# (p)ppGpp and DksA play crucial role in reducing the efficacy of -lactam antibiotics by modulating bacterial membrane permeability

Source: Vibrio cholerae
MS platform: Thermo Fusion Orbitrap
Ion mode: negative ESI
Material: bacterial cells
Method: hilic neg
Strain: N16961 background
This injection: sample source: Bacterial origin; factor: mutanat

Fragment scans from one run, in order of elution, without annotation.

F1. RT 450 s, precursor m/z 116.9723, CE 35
strong (>30%): 59.013
medium (5-30%): 73.029
weak (<5%): 61.067 112.879

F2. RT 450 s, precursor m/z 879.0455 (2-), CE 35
strong (>30%): 141.017 305.023 387.026
medium (5-30%): 59.014 223.020 469.029 551.031
weak (<5%): 633.035

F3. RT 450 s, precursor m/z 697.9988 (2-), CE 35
strong (>30%): 141.016 352.945 434.948
medium (5-30%): 59.014 246.981 270.942 516.951 598.954 680.957 762.959

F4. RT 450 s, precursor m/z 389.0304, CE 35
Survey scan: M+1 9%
strong (>30%): 59.014 141.016 143.021
medium (5-30%): 60.017 61.018 142.020
weak (<5%): 223.020 225.024

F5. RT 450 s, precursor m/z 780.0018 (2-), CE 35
strong (>30%): 141.016 352.945 434.948
medium (5-30%): 59.014 223.019 246.981 270.942 516.951 598.954 680.957

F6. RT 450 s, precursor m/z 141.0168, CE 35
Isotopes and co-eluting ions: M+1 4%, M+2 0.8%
strong (>30%): 59.014

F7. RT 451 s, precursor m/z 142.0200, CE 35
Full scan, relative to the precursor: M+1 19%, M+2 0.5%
strong (>30%): 59.014
medium (5-30%): 60.017

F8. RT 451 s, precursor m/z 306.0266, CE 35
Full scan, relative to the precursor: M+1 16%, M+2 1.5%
strong (>30%): 59.014 141.017
medium (5-30%): 60.017 142.020

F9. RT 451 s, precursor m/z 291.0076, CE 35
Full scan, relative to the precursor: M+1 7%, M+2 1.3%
strong (>30%): 59.014 127.001 141.016

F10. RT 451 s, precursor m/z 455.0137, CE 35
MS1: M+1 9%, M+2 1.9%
strong (>30%): 59.014 127.001 141.016
medium (5-30%): 209.004 223.020 291.007
weak (<5%): 305.023

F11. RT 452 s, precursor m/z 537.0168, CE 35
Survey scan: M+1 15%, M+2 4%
strong (>30%): 127.001 141.016
medium (5-30%): 59.014 209.004 223.020 291.007 305.023
weak (<5%): 373.010

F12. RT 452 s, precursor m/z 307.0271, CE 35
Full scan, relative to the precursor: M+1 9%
strong (>30%): 59.014 141.016
medium (5-30%): 60.017 61.018 142.020 143.021

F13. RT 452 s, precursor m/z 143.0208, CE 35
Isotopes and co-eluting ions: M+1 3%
strong (>30%): 59.014 61.018
medium (5-30%): 60.017 99.006
weak (<5%): 60.993

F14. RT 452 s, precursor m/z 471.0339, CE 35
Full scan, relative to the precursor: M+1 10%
strong (>30%): 59.014 141.017
medium (5-30%): 142.020 143.021 223.020 246.981 328.984
weak (<5%): 60.017 61.018 225.024

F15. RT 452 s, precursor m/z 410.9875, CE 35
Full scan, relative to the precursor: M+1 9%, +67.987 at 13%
strong (>30%): 59.014 141.016 246.981
medium (5-30%): 328.984
weak (<5%): 164.978 182.988 247.984

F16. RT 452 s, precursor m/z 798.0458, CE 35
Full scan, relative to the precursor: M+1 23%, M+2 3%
strong (>30%): 141.016
medium (5-30%): 59.014 142.020 223.020 305.023 306.026 387.026 388.029
weak (<5%): 224.023 469.029

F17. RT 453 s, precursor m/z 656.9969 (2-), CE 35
strong (>30%): 141.017 246.981 328.984 410.987
medium (5-30%): 59.014 270.942 352.945 434.948 492.990 516.951

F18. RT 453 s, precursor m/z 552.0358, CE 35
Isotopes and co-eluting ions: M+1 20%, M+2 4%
strong (>30%): 141.017
medium (5-30%): 59.014 142.020 223.020 224.023 305.023 306.026
weak (<5%): 60.017 246.981 328.984

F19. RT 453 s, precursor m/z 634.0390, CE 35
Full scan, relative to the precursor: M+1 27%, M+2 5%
strong (>30%): 141.017
medium (5-30%): 59.014 142.020 223.020 224.023 305.023 306.026 387.026
weak (<5%): 246.981 388.029

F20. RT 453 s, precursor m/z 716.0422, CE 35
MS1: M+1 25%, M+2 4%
strong (>30%): 141.017
medium (5-30%): 59.014 142.020 223.020 224.023 305.023 306.026 387.026 388.029
weak (<5%): 60.017

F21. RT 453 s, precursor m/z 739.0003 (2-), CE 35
strong (>30%): 141.016 246.981 328.984 410.987
medium (5-30%): 59.014 352.945 434.948 492.990 516.951 574.993

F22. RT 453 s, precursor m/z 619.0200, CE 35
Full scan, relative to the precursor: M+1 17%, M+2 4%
strong (>30%): 127.001 141.016
medium (5-30%): 59.014 209.004 223.020 291.007 305.023 373.010
weak (<5%): 387.025

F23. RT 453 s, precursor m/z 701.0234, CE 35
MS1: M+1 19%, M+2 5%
strong (>30%): 127.001 141.016
medium (5-30%): 59.014 209.004 223.020 291.007 305.023 373.010 387.026

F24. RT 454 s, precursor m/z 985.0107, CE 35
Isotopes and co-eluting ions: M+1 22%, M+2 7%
strong (>30%): 141.016 246.981 328.984 410.987
medium (5-30%): 59.014 352.945 434.948 492.990 574.993 656.996

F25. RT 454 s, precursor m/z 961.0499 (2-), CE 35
strong (>30%): 141.016 305.023 387.026
medium (5-30%): 59.014 223.020 469.029 551.032 633.035
weak (<5%): 142.020 715.037

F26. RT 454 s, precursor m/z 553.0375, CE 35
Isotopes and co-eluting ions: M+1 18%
strong (>30%): 141.017
medium (5-30%): 59.014 142.020 143.021 223.020 246.981 305.023 307.027 328.984 410.987

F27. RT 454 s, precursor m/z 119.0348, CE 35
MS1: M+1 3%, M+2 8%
strong (>30%): 59.014

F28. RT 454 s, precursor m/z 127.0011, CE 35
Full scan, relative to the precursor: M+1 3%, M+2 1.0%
strong (>30%): 59.014

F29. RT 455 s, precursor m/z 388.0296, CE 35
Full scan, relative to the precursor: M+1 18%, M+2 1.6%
strong (>30%): 59.014 141.017 142.020
medium (5-30%): 60.017
weak (<5%): 143.021 223.020 224.023

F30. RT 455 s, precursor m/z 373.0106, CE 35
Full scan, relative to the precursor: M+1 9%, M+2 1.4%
strong (>30%): 59.014 127.001 141.016
medium (5-30%): 209.004

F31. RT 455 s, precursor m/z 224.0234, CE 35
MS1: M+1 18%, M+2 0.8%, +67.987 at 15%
strong (>30%): 59.014 60.017
medium (5-30%): 141.016 142.020

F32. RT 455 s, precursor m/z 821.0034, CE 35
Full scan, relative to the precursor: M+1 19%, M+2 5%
strong (>30%): 141.016 246.981 328.984 410.987
medium (5-30%): 59.014 270.942 352.945 434.948 492.990 574.993

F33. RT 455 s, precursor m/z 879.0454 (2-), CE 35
strong (>30%): 141.017 305.023 387.026
medium (5-30%): 59.014 223.020 469.029 551.032
weak (<5%): 633.035

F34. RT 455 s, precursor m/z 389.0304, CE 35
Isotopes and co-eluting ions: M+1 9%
strong (>30%): 59.014 141.017 143.021
medium (5-30%): 60.017 61.018 142.020
weak (<5%): 223.020 225.024

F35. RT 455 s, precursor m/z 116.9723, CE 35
strong (>30%): 59.014
medium (5-30%): 57.577 73.029 89.634
weak (<5%): 74.512

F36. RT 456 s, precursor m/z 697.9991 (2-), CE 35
strong (>30%): 141.017 352.945 434.948
medium (5-30%): 59.014 246.981 270.942 516.951 598.954 680.957 762.960

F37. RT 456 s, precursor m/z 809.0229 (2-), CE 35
strong (>30%): 141.017 246.981 328.984 410.987
medium (5-30%): 59.014 223.020 305.023 387.026 492.990 574.993

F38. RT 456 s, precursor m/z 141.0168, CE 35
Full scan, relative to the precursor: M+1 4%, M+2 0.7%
strong (>30%): 59.014

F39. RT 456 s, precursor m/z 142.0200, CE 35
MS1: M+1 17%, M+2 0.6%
strong (>30%): 59.014
medium (5-30%): 60.017

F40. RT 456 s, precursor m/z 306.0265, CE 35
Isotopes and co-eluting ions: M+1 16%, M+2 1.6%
strong (>30%): 59.014 141.017
medium (5-30%): 60.017 142.020

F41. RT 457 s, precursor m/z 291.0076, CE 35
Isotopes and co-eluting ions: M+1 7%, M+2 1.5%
strong (>30%): 59.014 127.001 141.016

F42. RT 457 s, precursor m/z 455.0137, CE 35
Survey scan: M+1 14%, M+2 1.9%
strong (>30%): 59.014 127.001 141.017
medium (5-30%): 209.004 223.020 291.007
weak (<5%): 305.023

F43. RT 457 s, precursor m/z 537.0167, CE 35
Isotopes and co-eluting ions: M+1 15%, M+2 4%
strong (>30%): 127.001 141.016
medium (5-30%): 59.014 209.004 223.020 291.007 305.023
weak (<5%): 373.010

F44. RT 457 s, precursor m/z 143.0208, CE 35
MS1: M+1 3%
strong (>30%): 59.014 61.018
medium (5-30%): 60.017 99.006
weak (<5%): 60.993

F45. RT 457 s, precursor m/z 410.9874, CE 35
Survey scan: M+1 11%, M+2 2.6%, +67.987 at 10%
strong (>30%): 59.014 141.016 246.981
medium (5-30%): 328.984
weak (<5%): 164.978 182.988 247.984

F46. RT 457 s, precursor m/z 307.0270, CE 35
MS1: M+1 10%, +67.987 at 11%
strong (>30%): 59.014 141.016
medium (5-30%): 60.017 61.018 142.020 143.021

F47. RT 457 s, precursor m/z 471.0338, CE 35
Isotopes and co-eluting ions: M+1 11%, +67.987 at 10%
strong (>30%): 59.014 141.017
medium (5-30%): 142.020 143.021 223.020 246.981 328.984
weak (<5%): 60.017 61.018 225.024

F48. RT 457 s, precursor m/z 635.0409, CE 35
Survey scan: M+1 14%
strong (>30%): 141.016 246.981
medium (5-30%): 59.014 142.020 143.021 223.020 305.023 307.027 328.984 410.987

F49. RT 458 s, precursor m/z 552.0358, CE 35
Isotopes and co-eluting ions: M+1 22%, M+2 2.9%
strong (>30%): 141.017
medium (5-30%): 59.014 142.020 223.020 224.023 305.023 306.026
weak (<5%): 60.017 246.981 328.984

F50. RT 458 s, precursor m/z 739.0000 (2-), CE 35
strong (>30%): 141.017 246.981 328.984 410.987
medium (5-30%): 59.014 352.945 434.948 492.990 516.951 574.993

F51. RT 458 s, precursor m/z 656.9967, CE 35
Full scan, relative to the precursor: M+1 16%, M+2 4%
strong (>30%): 141.016 246.981 328.984 410.987
medium (5-30%): 59.014 270.942 352.945 434.948
weak (<5%): 164.978 492.990

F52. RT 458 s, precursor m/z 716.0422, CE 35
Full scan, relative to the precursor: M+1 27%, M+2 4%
strong (>30%): 141.017
medium (5-30%): 59.014 142.020 223.020 224.023 305.023 306.026 387.026 388.029

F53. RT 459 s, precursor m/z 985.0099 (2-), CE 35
strong (>30%): 141.016 246.981 328.984 410.987
medium (5-30%): 305.023 434.948 492.990 574.993 656.996 738.999

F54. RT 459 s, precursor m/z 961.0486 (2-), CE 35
strong (>30%): 141.016 305.023 387.026
medium (5-30%): 59.014 223.020 469.028 551.032 633.034
weak (<5%): 715.038

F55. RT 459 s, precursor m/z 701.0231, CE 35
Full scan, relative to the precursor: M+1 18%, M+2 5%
strong (>30%): 127.001 141.017
medium (5-30%): 59.014 209.004 223.020 291.007 305.023 373.010 387.026
weak (<5%): 455.013

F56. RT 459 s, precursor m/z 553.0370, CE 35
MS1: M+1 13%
strong (>30%): 141.017
medium (5-30%): 59.014 142.020 143.021 223.020 246.981 305.023 307.027 328.984 410.987

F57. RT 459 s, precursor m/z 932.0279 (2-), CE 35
strong (>30%): 141.016 305.023 328.984 410.987
medium (5-30%): 59.014 223.020 246.981 387.026 492.990 574.993

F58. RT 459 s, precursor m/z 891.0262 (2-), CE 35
strong (>30%): 141.017 246.981 328.984 410.987
medium (5-30%): 59.014 223.020 305.023 387.026 492.990 574.993

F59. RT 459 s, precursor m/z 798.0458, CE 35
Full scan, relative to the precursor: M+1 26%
strong (>30%): 141.017
medium (5-30%): 59.014 142.020 223.020 305.023 306.026 387.026 388.029
weak (<5%): 224.023 469.029

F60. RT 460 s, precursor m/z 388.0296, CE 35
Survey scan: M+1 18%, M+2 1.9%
strong (>30%): 59.014 141.017 142.020
medium (5-30%): 60.017
weak (<5%): 143.021 223.020 224.023

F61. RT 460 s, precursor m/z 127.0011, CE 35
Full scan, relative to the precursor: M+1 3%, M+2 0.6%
strong (>30%): 59.014

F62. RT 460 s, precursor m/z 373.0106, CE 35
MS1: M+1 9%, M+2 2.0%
strong (>30%): 59.014 127.001 141.017
weak (<5%): 209.004

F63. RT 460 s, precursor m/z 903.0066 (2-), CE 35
strong (>30%): 141.016 246.981 328.984 410.987 574.993
medium (5-30%): 434.948 492.990 656.996
weak (<5%): 59.013 738.999

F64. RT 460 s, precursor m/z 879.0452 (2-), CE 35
strong (>30%): 141.016 305.023 387.026
medium (5-30%): 59.013 223.020 469.029 551.031
weak (<5%): 633.035

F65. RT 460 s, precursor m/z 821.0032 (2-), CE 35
strong (>30%): 141.017 246.981 328.984 410.987
medium (5-30%): 59.014 352.945 434.948 492.990 574.993 656.996

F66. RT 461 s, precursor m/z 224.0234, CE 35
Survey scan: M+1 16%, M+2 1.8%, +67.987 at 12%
strong (>30%): 59.014 60.017
medium (5-30%): 141.017 142.020

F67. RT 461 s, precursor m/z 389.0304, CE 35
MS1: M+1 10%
strong (>30%): 59.014 141.016
medium (5-30%): 60.017 61.018 127.001 142.020 143.021
weak (<5%): 223.020

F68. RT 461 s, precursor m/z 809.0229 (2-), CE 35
strong (>30%): 141.016 246.981 328.984 410.987
medium (5-30%): 59.014 223.020 305.022 387.025 492.990 574.992

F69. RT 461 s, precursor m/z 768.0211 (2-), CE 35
strong (>30%): 141.016 246.981 328.984 410.987
medium (5-30%): 59.013 223.020 305.023 387.026 492.989 574.993

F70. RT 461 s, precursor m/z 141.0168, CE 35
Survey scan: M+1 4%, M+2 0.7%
strong (>30%): 59.014

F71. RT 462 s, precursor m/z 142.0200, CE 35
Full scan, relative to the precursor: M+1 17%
strong (>30%): 59.014
medium (5-30%): 60.017

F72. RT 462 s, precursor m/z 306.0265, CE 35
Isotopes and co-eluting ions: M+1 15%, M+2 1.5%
strong (>30%): 59.014 141.016
medium (5-30%): 60.017 142.020

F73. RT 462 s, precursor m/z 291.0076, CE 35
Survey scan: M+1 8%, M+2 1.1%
strong (>30%): 59.014 127.001 141.016

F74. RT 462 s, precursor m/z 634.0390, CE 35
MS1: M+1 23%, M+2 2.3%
strong (>30%): 141.016
medium (5-30%): 59.014 142.020 223.019 246.981 305.023 306.026 328.984 410.987
weak (<5%): 224.023

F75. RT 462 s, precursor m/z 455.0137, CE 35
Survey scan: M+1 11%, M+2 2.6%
strong (>30%): 59.014 127.001 141.016
medium (5-30%): 209.004 223.020 291.007
weak (<5%): 305.023

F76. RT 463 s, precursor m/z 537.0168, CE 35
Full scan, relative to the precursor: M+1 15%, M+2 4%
strong (>30%): 59.013 127.001 141.016
medium (5-30%): 209.004 223.020 291.007 305.023
weak (<5%): 282.703 309.717 376.906

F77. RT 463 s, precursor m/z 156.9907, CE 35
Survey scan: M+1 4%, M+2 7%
strong (>30%): 59.014

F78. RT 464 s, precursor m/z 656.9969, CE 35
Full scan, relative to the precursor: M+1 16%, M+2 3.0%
strong (>30%): 141.016 246.981 328.984 410.987
medium (5-30%): 59.013
weak (<5%): 54.916 68.030 149.908 160.061 512.670

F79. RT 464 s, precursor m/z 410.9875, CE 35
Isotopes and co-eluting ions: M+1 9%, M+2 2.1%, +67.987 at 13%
strong (>30%): 59.013 141.016 246.981
medium (5-30%): 328.984
weak (<5%): 164.978 182.988

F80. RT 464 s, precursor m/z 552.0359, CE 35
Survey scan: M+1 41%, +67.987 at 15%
strong (>30%): 141.016
medium (5-30%): 59.014 116.972 142.020 222.936 223.020 246.981 304.940 305.022 328.984

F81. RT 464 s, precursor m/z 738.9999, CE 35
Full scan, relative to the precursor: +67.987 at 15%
strong (>30%): 141.016 246.981 328.983 410.988
medium (5-30%): 59.013 301.721 332.734 479.816 648.649 704.866

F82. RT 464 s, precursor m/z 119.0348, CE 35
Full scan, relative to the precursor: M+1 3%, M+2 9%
strong (>30%): 59.014

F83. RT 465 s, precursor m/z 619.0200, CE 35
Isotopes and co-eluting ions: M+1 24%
strong (>30%): 59.013 127.001 141.016 144.014
medium (5-30%): 61.972 75.108 219.260 322.132 606.414

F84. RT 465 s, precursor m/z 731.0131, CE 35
strong (>30%): 59.013 141.016 149.984 150.017 290.172 294.847 386.944 583.333 600.479 619.744

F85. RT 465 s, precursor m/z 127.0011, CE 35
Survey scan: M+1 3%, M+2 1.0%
strong (>30%): 59.014

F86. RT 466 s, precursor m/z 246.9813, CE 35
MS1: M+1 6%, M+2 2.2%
strong (>30%): 59.014 141.016
weak (<5%): 78.959

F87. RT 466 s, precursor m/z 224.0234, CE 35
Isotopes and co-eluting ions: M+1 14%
strong (>30%): 59.014 60.017
medium (5-30%): 141.016 142.020

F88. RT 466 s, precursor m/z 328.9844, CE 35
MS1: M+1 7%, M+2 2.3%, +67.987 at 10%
strong (>30%): 59.014 141.016 246.981
medium (5-30%): 68.063 147.047
weak (<5%): 54.906 140.007 159.941 178.056

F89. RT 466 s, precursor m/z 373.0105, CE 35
strong (>30%): 59.014 127.001 141.016
medium (5-30%): 53.936 56.012 301.867

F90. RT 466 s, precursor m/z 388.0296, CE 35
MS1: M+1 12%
strong (>30%): 59.013 141.016
medium (5-30%): 50.936 55.937 60.017 142.020 174.034 193.176 258.043 260.934

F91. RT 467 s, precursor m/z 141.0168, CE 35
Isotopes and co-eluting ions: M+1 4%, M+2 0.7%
strong (>30%): 59.014

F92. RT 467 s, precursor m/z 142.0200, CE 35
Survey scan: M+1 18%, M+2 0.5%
strong (>30%): 59.014
medium (5-30%): 60.017

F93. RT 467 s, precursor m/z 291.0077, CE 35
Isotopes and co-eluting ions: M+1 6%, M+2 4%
strong (>30%): 59.014 127.001 141.016
medium (5-30%): 79.048 207.051 226.753

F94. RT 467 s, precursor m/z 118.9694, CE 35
strong (>30%): 59.014

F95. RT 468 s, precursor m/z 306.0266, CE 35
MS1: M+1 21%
strong (>30%): 59.013 141.016
medium (5-30%): 60.017 82.993 117.054 142.020 149.988 250.998

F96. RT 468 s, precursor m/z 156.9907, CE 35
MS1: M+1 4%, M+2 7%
strong (>30%): 59.014

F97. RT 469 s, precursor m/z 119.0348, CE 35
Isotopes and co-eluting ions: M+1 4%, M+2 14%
strong (>30%): 59.014

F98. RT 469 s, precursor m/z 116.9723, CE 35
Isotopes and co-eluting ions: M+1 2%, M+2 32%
strong (>30%): 59.014 73.029
medium (5-30%): 99.925

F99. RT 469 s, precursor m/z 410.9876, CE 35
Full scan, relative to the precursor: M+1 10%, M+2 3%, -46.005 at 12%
strong (>30%): 59.014 141.017 246.981
medium (5-30%): 91.026 109.136 128.969 174.786 328.983 343.795

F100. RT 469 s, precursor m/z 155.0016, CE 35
strong (>30%): 59.014

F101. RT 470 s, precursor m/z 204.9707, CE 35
strong (>30%): 59.014
medium (5-30%): 66.053 95.897 156.867 195.980

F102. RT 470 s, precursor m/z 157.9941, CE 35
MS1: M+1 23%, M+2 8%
strong (>30%): 59.014
medium (5-30%): 60.017

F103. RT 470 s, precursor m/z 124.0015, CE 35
strong (>30%): 50.317 53.467 53.689 55.074 59.616 61.309 79.847 98.759

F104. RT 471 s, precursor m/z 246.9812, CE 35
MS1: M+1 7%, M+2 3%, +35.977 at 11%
strong (>30%): 59.014 141.016
weak (<5%): 96.969 103.951 141.941

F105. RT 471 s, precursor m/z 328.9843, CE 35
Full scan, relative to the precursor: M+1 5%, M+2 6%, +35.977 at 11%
strong (>30%): 59.014 141.017 246.981
medium (5-30%): 50.981 163.039 172.898 181.193 181.992 197.900 311.773

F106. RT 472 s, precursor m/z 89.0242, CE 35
strong (>30%): 50.172 56.628 63.233 69.370 70.550 72.914 83.094 84.786 89.024

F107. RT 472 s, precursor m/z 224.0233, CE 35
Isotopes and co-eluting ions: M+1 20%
strong (>30%): 59.014 60.017
medium (5-30%): 141.016 142.020
weak (<5%): 63.053 65.001 96.865 99.005 100.096 140.884

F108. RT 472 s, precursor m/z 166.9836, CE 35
strong (>30%): 59.013 123.147 138.952 148.973 150.012 166.983
medium (5-30%): 126.864 142.048 149.982 150.000

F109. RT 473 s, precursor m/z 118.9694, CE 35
strong (>30%): 59.014

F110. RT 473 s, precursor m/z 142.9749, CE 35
strong (>30%): 59.014
medium (5-30%): 60.017 61.018 99.006
weak (<5%): 60.993

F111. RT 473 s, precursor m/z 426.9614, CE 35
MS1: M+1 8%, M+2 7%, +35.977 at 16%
strong (>30%): 59.014 141.016 246.980
medium (5-30%): 95.916 118.869 182.989 184.786 221.108 309.359 402.355

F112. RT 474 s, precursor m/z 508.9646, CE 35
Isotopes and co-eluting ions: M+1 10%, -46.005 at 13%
strong (>30%): 59.013 141.017 246.981 328.984
medium (5-30%): 114.869 116.972 124.839 150.007 307.341 482.710

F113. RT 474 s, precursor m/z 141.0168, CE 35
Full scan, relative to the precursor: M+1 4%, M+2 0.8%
strong (>30%): 59.014

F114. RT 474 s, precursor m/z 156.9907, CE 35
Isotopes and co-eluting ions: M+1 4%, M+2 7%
strong (>30%): 59.014

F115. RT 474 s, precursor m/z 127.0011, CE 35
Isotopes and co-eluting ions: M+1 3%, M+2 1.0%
strong (>30%): 59.014

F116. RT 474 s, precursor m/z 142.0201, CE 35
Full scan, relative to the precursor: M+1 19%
strong (>30%): 59.014
medium (5-30%): 60.017

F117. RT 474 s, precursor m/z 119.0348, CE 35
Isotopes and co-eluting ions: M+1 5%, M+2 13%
strong (>30%): 59.014

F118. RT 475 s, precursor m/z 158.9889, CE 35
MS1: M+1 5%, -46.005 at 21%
strong (>30%): 59.014
medium (5-30%): 61.018
weak (<5%): 60.017
